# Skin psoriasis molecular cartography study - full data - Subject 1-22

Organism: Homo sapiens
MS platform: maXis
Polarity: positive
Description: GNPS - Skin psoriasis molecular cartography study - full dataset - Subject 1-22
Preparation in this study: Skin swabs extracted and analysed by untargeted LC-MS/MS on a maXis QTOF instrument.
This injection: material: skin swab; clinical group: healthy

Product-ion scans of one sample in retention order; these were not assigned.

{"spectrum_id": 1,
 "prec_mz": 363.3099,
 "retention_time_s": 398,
 "peakList": [[89.061,45.3],[97.102,15.0],[133.083,56.9],[169.199,13.6],[177.113,27.2],[195.124,100.0],[239.106,10.2],[257.099,8.3],[257.248,15.4],[268.295,8.1],[271.170,9.8],[320.291,8.9],[359.246,10.4],[361.369,28.3]]}

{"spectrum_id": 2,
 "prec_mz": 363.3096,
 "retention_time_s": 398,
 "peakList": [[133.089,22.5],[149.095,14.7],[177.111,15.2],[195.124,78.1],[196.127,33.7],[197.123,19.5],[199.025,17.1],[257.240,20.8],[269.301,20.8],[270.315,18.7],[279.114,14.2],[345.080,15.0],[361.369,18.4],[363.304,100.0]]}

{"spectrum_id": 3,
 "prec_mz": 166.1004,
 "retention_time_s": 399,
 "peakList": [[82.942,7.7],[120.077,18.3],[124.087,75.0],[143.996,15.8],[148.086,18.7],[150.069,29.9],[166.098,100.0]]}

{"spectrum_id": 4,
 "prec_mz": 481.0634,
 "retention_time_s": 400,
 "peakList": [[177.102,42.7],[177.134,16.7],[191.119,55.0],[192.120,14.9],[206.141,41.3],[250.995,11.7],[304.038,14.7],[339.194,15.8],[379.185,13.3],[382.998,14.7],[437.060,14.9],[479.071,45.2],[479.345,14.9],[481.070,100.0]]}

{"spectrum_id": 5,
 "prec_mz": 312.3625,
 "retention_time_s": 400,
 "peakList": [[168.047,19.2],[169.158,11.9],[186.996,18.2],[266.251,17.0],[312.366,100.0]]}

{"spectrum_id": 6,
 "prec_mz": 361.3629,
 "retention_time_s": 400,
 "peakList": [[91.051,32.5],[133.079,11.3],[177.108,13.2],[195.123,28.9],[209.916,10.3],[217.031,5.5],[246.901,14.1],[268.301,22.5],[301.163,15.4],[302.864,6.1],[315.142,9.0],[344.225,16.1],[361.364,100.0]]}

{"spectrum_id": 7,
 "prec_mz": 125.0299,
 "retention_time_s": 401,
 "peakList": [[108.056,100.0],[125.033,90.1]]}

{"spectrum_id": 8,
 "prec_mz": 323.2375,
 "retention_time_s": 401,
 "peakList": [[98.982,100.0],[263.156,3.9],[281.138,12.7],[321.236,20.8]]}

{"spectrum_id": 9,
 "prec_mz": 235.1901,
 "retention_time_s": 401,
 "peakList": [[86.093,100.0],[125.033,84.4],[152.003,67.5],[217.200,57.1],[217.963,49.3]]}

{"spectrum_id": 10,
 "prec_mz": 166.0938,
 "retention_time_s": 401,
 "peakList": [[85.040,12.1],[102.969,7.9],[124.085,23.1],[125.078,7.9],[143.994,14.4],[148.089,10.3],[162.006,6.7],[166.096,100.0]]}

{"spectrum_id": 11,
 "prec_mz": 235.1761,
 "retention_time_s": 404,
 "peakList": [[86.094,20.2],[176.052,4.3],[212.952,8.5],[235.176,100.0]]}

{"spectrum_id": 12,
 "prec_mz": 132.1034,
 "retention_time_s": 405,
 "peakList": [[82.176,5.4],[86.099,30.9],[132.102,100.0]]}
